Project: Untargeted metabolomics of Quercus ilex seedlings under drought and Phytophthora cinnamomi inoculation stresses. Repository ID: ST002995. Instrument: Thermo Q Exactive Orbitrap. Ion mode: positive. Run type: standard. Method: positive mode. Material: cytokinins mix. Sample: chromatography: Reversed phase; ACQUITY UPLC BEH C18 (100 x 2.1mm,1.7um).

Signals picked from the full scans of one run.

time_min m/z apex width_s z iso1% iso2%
11.44 148.9738 2.8e5 9 - - -
11.44 301.1229 2.8e5 6 - - -
11.44 307.2243 2.2e5 4 - - -
11.46 201.0998 7.5e5 24 - - -
11.46 236.9068 4.8e5 64 - - -
11.46 702.8628 3.7e5 40 - - -
11.46 429.3181 2.9e5 17 - - -
11.46 177.9574 2.6e5 7 - - -
11.46 192.9793 2.2e5 4 - - -
11.46 109.0622 1.9e5 7 - - -
11.48 367.2814 2.5e5 13 - - -
11.48 96.0418 2.2e5 5 - - -
11.49 520.8316 2.8e5 9 - - -
11.49 202.9459 2.5e5 9 - - -
11.51 116.9901 1.2e6 20 - - -
11.51 449.3597 1.1e6 3 - - -
11.51 267.0325 3.9e5 82 - - -
11.51 101.0994 2.8e5 32 - - -
11.51 212.1003 2.5e5 11 - - -
11.52 156.0264 3.5e5 71 - - -
11.52 216.9556 3.2e5 13 - - -
11.52 167.0657 2.8e5 10 - - -
11.52 494.5655 2.6e5 10 - - -
11.52 241.0678 2.5e5 11 - - -
11.55 485.3023 8.4e5 4 - - -
11.55 201.1009 7.6e5 24 - - -
11.55 130.9645 4.1e5 9 - - -
11.55 383.2037 3.4e5 37 - - -
11.55 189.0432 3.2e5 54 - - -
11.57 159.0626 2.2e5 5 - - -
11.59 483.3437 3.7e5 6 - - -
11.59 207.0989 3.4e5 13 - - -
11.59 180.9997 2.7e5 7 - - -
11.59 153.0520 2.5e5 9 - - -
11.60 223.1666 3.2e5 12 - - -
11.60 333.2397 2.8e5 7 - - -
11.60 470.8894 2.4e5 9 - - -
11.61 130.9649 4.8e5 8 - - -
11.61 241.1043 3.9e5 50 - - -
11.61 357.9125 2.6e5 8 - - -
11.61 177.9573 2.3e5 5 - - -
11.64 267.0324 4.4e5 48 - - -
11.64 198.9851 2.6e5 13 - - -
11.65 531.3862 3.4e5 5 - - -
11.65 167.0677 3.1e5 8 - - -
11.65 281.2085 2.9e5 6 - - -
11.65 172.0941 2.8e5 32 - - -
11.65 346.8591 2.7e5 9 - - -
11.65 269.1721 2.1e5 7 - - -
11.66 87.0832 5.6e5 8 - - -
11.66 269.1357 4.9e5 75 - - -
11.66 155.0008 3.7e5 18 - - -
11.66 758.8161 3.5e5 31 - - -
11.66 237.0739 3.0e5 69 - - -
11.66 124.0755 2.8e5 35 - - -
11.66 169.0581 2.4e5 6 - - -
11.68 281.1723 3.5e5 86 - - -
11.68 480.8497 3.1e5 6 - - -
11.68 104.0098 2.7e5 25 - - -
11.69 229.0681 6.1e5 146 - - -
11.69 167.9879 3.3e5 20 - - -
11.69 826.8031 2.6e5 6 - - -
11.69 215.0886 2.6e5 12 - - -
11.69 494.5653 2.3e5 7 - - -
11.70 566.8879 9.2e5 115 - - -
11.72 262.9158 3.7e5 88 - - -
11.72 374.8581 3.3e5 16 - - -
11.72 402.9019 3.3e5 44 - - -
11.72 128.1432 3.2e5 23 - - -
11.73 221.9378 4.7e5 109 - - -
11.73 442.8452 3.6e5 4 - - -
11.73 306.8712 3.3e5 32 - - -
11.73 283.1877 2.8e5 13 - - -
11.73 241.0679 2.6e5 12 - - -
11.73 412.8626 2.5e5 5 - - -
11.74 130.9649 4.3e5 5 - - -
11.74 130.0555 3.3e5 39 - - -
11.74 243.1201 2.8e5 13 - - -
11.74 114.0398 2.2e5 8 - - -
11.76 167.0311 3.6e5 140 - - -
11.76 212.1004 2.7e5 8 - - -
11.76 405.2599 2.7e5 8 - - -
11.76 297.1671 2.6e5 13 - - -
11.77 106.9994 3.2e5 15 - - -
11.77 164.0012 3.0e5 13 - - -
11.77 133.0412 2.6e5 7 - - -
11.78 724.7935 2.7e5 9 - - -
11.79 265.0229 3.4e5 22 - - -
11.79 202.9458 2.8e5 12 - - -
11.81 340.9316 5.5e5 105 - - -
11.81 229.1408 3.9e5 83 - - -
11.81 223.1667 3.0e5 6 - - -
11.82 298.9532 3.7e5 14 - - -
11.82 320.8969 3.3e5 17 - - -
11.82 429.3181 3.1e5 13 - - -
11.82 191.0313 2.8e5 6 - - -
11.82 199.0800 2.4e5 6 - - -
11.82 316.8696 2.4e5 9 - - -
11.83 160.0453 3.5e5 9 - - -
11.83 192.1593 2.6e5 11 - - -
11.85 385.2920 3.3e5 35 - - -
11.85 349.1828 2.8e5 6 - - -
11.86 241.1043 3.6e5 14 - - -
11.86 150.0265 3.3e5 8 - - -
11.86 153.9482 2.3e5 8 - - -
11.87 213.0731 4.1e5 105 - - -
11.87 172.0941 3.1e5 9 - - -
11.87 106.9994 2.8e5 6 - - -
11.89 223.1301 3.9e5 99 - - -
11.89 130.0555 3.5e5 20 - - -
11.91 201.1018 9.7e5 19 - - -
11.91 133.0291 6.4e5 38 - - -
11.91 174.0320 2.9e5 8 - - -
11.91 302.9364 2.6e5 9 - - -
11.93 167.0656 3.5e5 9 - - -
11.93 150.0178 3.3e5 12 - - -
11.93 224.9498 2.7e5 6 - - -
11.94 71.9880 3.4e5 90 - - -
11.94 207.0989 3.3e5 14 - - -
11.94 442.8453 3.1e5 7 - - -
11.95 84.0807 3.7e5 24 - - -
11.95 267.1929 3.7e5 91 - - -
11.95 297.2398 3.4e5 47 - - -
11.95 150.1276 2.8e5 8 - - -
11.96 334.9146 3.7e5 99 - - -
11.96 408.9185 3.6e5 76 - - -
11.96 489.2639 3.6e5 89 - - -
11.96 314.8852 3.4e5 48 - - -
11.96 281.1722 3.2e5 7 - - -
11.98 116.9901 1.3e6 15 - - -
11.98 253.1407 6.7e5 101 - - -
11.98 174.0816 4.3e5 125 - - -
11.98 267.1200 3.9e5 95 - - -
11.98 201.0219 3.3e5 14 - - -
11.98 101.0596 3.0e5 8 - - -
12.00 201.1001 9.8e5 34 - - -
12.00 181.0831 5.6e5 149 - - -
12.00 120.1017 3.5e5 87 - - -
12.02 373.2054 6.2e5 146 - - -
12.03 155.0536 7.2e5 153 - - -
12.03 123.0802 7.0e5 130 - - -
12.03 201.9867 2.9e5 12 - - -
12.03 210.0065 2.8e5 12 - - -
12.04 622.8413 6.5e5 106 - - -
12.04 167.9880 3.6e5 13 - - -
12.04 128.1432 3.2e5 16 - - -
12.06 133.0293 7.3e5 11 - - -
12.06 153.9481 4.2e5 5 - - -
12.06 89.9608 3.8e5 47 - - -
12.06 238.9070 2.5e5 8 - - -
12.07 663.4526 1.4e6 3 - - -
12.07 475.4138 8.4e5 3 - - -
12.07 201.0367 3.4e5 73 - - -
12.07 180.9998 3.2e5 12 - - -
12.08 236.9829 3.2e5 7 - - -
12.08 272.1853 3.0e5 13 - - -
12.09 628.8584 8.5e5 113 - - -
12.09 520.8312 4.4e5 48 - - -
12.09 240.9249 3.5e5 3 - - -
12.09 167.0312 3.2e5 7 - - -
12.09 101.0994 2.9e5 20 - - -
12.09 167.0676 2.6e5 5 - - -
12.11 116.9900 1.4e6 16 - - -
12.11 119.9866 2.9e5 10 - - -
12.12 171.1489 3.8e5 8 - - -
12.13 251.1250 4.1e5 86 - - -
12.13 84.0806 3.9e5 15 - - -
12.13 447.2171 3.2e5 4 - - -
12.13 122.0810 3.2e5 9 - - -
12.15 71.9880 3.8e5 9 - - -
12.15 164.0012 3.1e5 8 - - -
12.15 295.1514 3.1e5 5 - - -
12.15 480.8497 3.0e5 7 - - -
12.16 130.9650 5.3e5 48 - - -
12.17 223.1301 3.6e5 12 - - -
12.17 155.0008 3.3e5 27 - - -
12.17 588.8183 2.7e5 6 - - -
12.19 211.0937 7.6e5 132 - - -
12.19 227.1248 5.9e5 132 - - -
12.19 764.8331 4.5e5 104 - - -
12.19 98.9611 3.6e5 7 - - -
12.19 106.9994 3.5e5 16 - - -
12.19 412.8624 2.7e5 9 - - -
12.19 402.9016 2.6e5 6 - - -
12.20 136.1120 5.3e5 108 - - -
12.20 690.8286 4.7e5 77 - - -
12.20 560.8204 4.2e5 54 - - -
12.20 172.0940 3.6e5 10 - - -
12.20 150.0179 3.1e5 5 - - -
12.21 225.1093 8.7e5 158 - - -
12.21 149.0038 6.8e5 86 - - -
12.21 161.0563 5.0e5 92 - - -
12.21 182.0287 4.3e5 12 - - -
12.21 176.0584 2.7e5 8 - - -
12.22 349.1827 2.6e5 6 - - -
12.24 227.9545 8.4e5 113 - - -
12.24 305.1569 4.4e5 123 - - -
12.24 385.2918 4.0e5 16 - - -
12.24 118.0859 3.5e5 19 - - -
12.24 204.9763 3.3e5 9 - - -
12.24 216.9555 3.2e5 19 - - -
12.25 331.1584 6.3e5 136 - - -
12.25 197.1145 5.3e5 102 - - -
12.25 281.1722 4.8e5 26 - - -
12.25 311.2552 3.8e5 12 - - -
12.25 189.0432 3.6e5 29 - - -
12.25 201.0366 3.5e5 11 - - -
12.25 114.0398 3.1e5 5 - - -
12.25 269.1721 3.1e5 3 - - -
12.26 144.0629 8.0e5 153 - - -
12.26 204.0557 6.6e5 148 - - -
12.26 403.1907 5.4e5 115 - - -
12.26 331.2086 4.2e5 10 - - -
12.26 267.1928 4.1e5 35 - - -
12.26 243.1201 4.1e5 5 - - -
12.26 236.9067 3.7e5 12 - - -
12.26 167.0312 3.7e5 9 - - -
12.26 241.1043 3.7e5 23 - - -
12.26 124.0755 3.3e5 8 - - -
12.26 271.1512 3.2e5 19 - - -
12.26 207.0988 3.2e5 8 - - -
12.26 408.9189 2.8e5 7 - - -
12.28 201.1004 1.1e6 24 - - -
12.28 133.0292 8.8e5 23 - - -
12.28 91.9798 4.4e5 75 - - -
12.29 103.1309 8.6e5 111 - - -
12.29 210.0066 3.3e5 11 - - -
12.30 71.9880 3.4e5 26 - - -
12.32 498.9005 1.2e6 123 - - -
12.32 696.8458 6.4e5 105 - - -
12.32 199.0576 4.3e5 140 - - -
12.32 96.0418 4.2e5 8 - - -
12.32 167.0676 2.9e5 6 - - -
12.33 75.0997 1.0e6 136 - - -
12.33 510.8330 2.8e5 6 - - -
12.34 156.0264 4.1e5 40 - - -
12.34 504.8155 3.7e5 5 - - -
12.34 153.0520 3.3e5 13 - - -
12.34 346.9571 3.2e5 8 - - -
12.34 128.1432 3.1e5 8 - - -
12.35 560.8710 1.2e6 119 - - -
12.35 272.9442 1.1e6 120 - - -
12.35 107.0370 7.2e5 57 - - -
12.35 171.0625 4.9e5 57 - - -
12.35 267.1565 4.2e5 117 - - -
12.35 102.0114 4.1e5 16 - - -
12.35 243.1062 3.9e5 38 - - -
12.35 104.0098 3.4e5 5 - - -
12.35 170.9930 2.9e5 5 - - -
12.35 72.0806 2.6e5 6 - - -
12.37 171.0737 7.7e5 144 - - -
12.37 289.9250 4.9e5 106 - - -
12.37 383.2034 4.2e5 23 - - -
12.37 436.8280 3.9e5 20 - - -
12.37 588.8184 3.7e5 8 - - -
12.37 251.1249 3.4e5 4 - - -
12.37 368.8408 3.4e5 9 - - -
12.38 167.9879 3.6e5 16 - - -
12.38 298.2819 3.2e5 11 - - -
12.38 284.9867 2.8e5 5 - - -
12.39 164.1279 4.9e5 107 - - -
12.39 339.2355 2.7e5 6 - - -
12.41 287.1324 8.4e5 140 - - -
12.41 220.9668 5.3e5 94 - - -
12.41 253.1770 5.1e5 116 - - -
12.41 120.1017 3.7e5 36 - - -
12.42 102.0912 8.1e5 141 - - -
12.42 255.1200 5.6e5 131 - - -
12.42 120.0195 4.1e5 28 - - -
12.42 89.9608 4.0e5 30 - - -
12.42 150.1275 3.8e5 19 - - -
12.43 255.1562 9.5e5 149 - - -
12.43 183.0625 6.4e5 124 - - -
12.43 311.2555 4.0e5 14 - - -
12.43 155.0316 3.3e5 3 - - -
12.44 119.9819 5.0e5 87 - - -
12.44 138.9892 4.4e5 171 - - -
12.44 84.0806 3.7e5 16 - - -
12.44 281.2085 3.1e5 6 - - -
12.46 209.0782 5.5e5 120 - - -
12.46 239.0886 4.6e5 123 - - -
12.46 295.1878 3.3e5 5 - - -
12.47 201.1005 1.2e6 34 - - -
12.47 215.1250 6.8e5 124 - - -
12.47 74.0680 4.2e5 20 - - -
12.47 145.9840 3.0e5 9 - - -
12.48 169.0468 7.6e5 77 - - -
12.48 489.2637 4.2e5 30 - - -
12.48 90.0912 2.9e5 5 - - -
12.50 116.9717 4.8e5 35 - - -
12.50 314.8854 4.2e5 37 - - -
12.50 702.8623 3.9e5 12 - - -
12.50 119.9866 3.7e5 12 - - -
12.51 383.2036 3.8e5 27 - - -
12.51 114.0398 3.1e5 13 - - -
12.51 531.3862 3.1e5 10 - - -
12.51 205.0679 2.8e5 4 - - -
12.52 563.4639 8.2e5 2 - - -
12.52 139.0634 5.9e5 72 - - -
12.54 88.0755 1.3e6 198 - - -
12.54 302.9364 3.9e5 12 - - -
12.54 180.9997 3.0e5 8 - - -
12.55 217.0320 6.2e5 83 - - -
12.55 156.9635 3.3e5 10 - - -
12.55 236.9068 3.3e5 9 - - -
12.56 589.4795 1.1e6 6 - - -
12.56 128.1432 4.1e5 17 - - -
12.56 241.1042 3.4e5 6 - - -
12.57 203.1833 5.7e5 118 - - -
12.57 118.0859 4.0e5 12 - - -
12.57 240.9249 3.4e5 6 - - -
12.59 301.1591 3.5e5 128 - - -
12.60 201.1194 1.4e6 113 - - -
12.60 430.8622 1.2e6 90 - - -
12.60 209.1144 6.9e5 132 - - -
12.60 201.0731 5.6e5 100 - - -
12.60 229.1408 5.1e5 49 - - -
12.60 198.9850 4.9e5 36 - - -
12.60 267.1200 4.9e5 26 - - -
12.60 216.9555 3.8e5 9 - - -
12.60 130.0554 3.7e5 5 - - -
12.60 387.0566 3.4e5 4 - - -
12.60 349.1828 3.2e5 5 - - -
12.61 436.8792 9.8e5 85 - - -
12.61 239.1251 7.8e5 151 - - -
12.61 157.0468 6.1e5 120 - - -
12.61 316.2117 5.2e5 87 - - -
12.61 442.3003 3.8e5 5 - - -
12.61 210.0065 3.2e5 5 - - -
12.63 258.9265 8.3e5 89 - - -
12.63 177.9574 4.6e5 58 - - -
12.63 133.0411 4.0e5 40 - - -
12.64 368.8917 1.1e6 85 - - -
12.64 385.2919 3.5e5 21 - - -
12.64 167.9880 3.1e5 8 - - -
12.64 243.1201 2.7e5 6 - - -
12.65 249.1094 8.6e5 145 - - -
12.65 442.8452 4.3e5 58 - - -
12.65 207.0989 4.0e5 19 - - -
12.66 184.1694 9.8e5 121 - - -
12.66 116.9717 3.8e5 6 - - -
12.68 304.2995 1.0e6 6 - - -
12.68 216.9223 5.7e5 135 - - -
12.68 80.9477 5.5e5 71 - - -
12.68 489.2639 4.8e5 17 - - -
12.68 202.9458 3.3e5 36 - - -
12.69 193.0555 1.0e6 83 - - -
12.69 89.1152 5.5e5 102 - - -
12.69 128.0554 4.1e5 44 - - -
12.69 184.1022 3.7e5 21 - - -
12.69 139.9877 2.9e5 12 - - -
12.70 590.5498 1.4e6 3 - - -
12.70 615.4288 1.4e6 4 - - -
12.70 419.3514 9.1e5 3 - - -
12.70 153.0789 4.9e5 75 - - -
12.70 408.8804 4.6e5 29 - - -
12.70 346.9572 4.3e5 21 - - -
12.70 231.0112 3.8e5 16 - - -
12.72 133.0397 9.9e5 96 - - -
12.72 554.8541 8.3e5 115 - - -
12.72 254.8991 7.6e5 28 - - -
12.72 187.0938 7.0e5 128 - - -
12.72 170.9574 4.5e5 120 - - -
12.72 104.1068 3.7e5 86 - - -
12.72 334.9146 3.5e5 12 - - -
12.72 172.0942 3.3e5 4 - - -
12.72 147.0914 2.7e5 13 - - -
12.73 233.1468 5.8e5 52 - - -
12.73 138.0665 5.6e5 86 - - -
12.73 452.8437 5.5e5 65 - - -
12.73 273.1671 5.2e5 110 - - -
12.73 331.2086 4.8e5 22 - - -
12.73 189.0432 3.5e5 22 - - -
12.76 203.1132 1.4e6 89 - - -
12.76 239.1614 9.4e5 151 - - -
12.76 166.0641 9.1e5 71 - - -
12.76 213.1093 8.4e5 142 - - -
12.76 322.8869 7.9e5 84 - - -
12.76 199.0937 7.5e5 140 - - -
12.76 504.8668 7.2e5 68 - - -
12.76 213.1458 7.0e5 146 - - -
12.76 237.1458 6.8e5 151 - - -
12.76 193.0833 6.2e5 89 - - -
12.76 136.0731 5.3e5 112 - - -
12.76 566.8376 4.4e5 78 - - -
12.76 520.8312 4.0e5 24 - - -
12.76 167.0677 3.7e5 12 - - -
12.76 284.9866 3.6e5 9 - - -
12.76 129.9594 3.1e5 8 - - -
12.77 340.8930 1.3e6 73 - - -
12.77 327.1775 7.1e5 143 - - -
12.77 162.0299 6.8e5 78 - - -
12.77 241.1408 6.4e5 102 - - -
12.77 136.9694 5.7e5 43 - - -
12.77 236.9829 4.9e5 47 - - -
12.77 285.1671 4.3e5 112 - - -
12.77 153.9482 3.2e5 4 - - -
12.77 74.0680 3.1e5 5 - - -
12.78 133.0292 1.0e6 41 - - -
12.78 83.0102 4.2e5 47 - - -
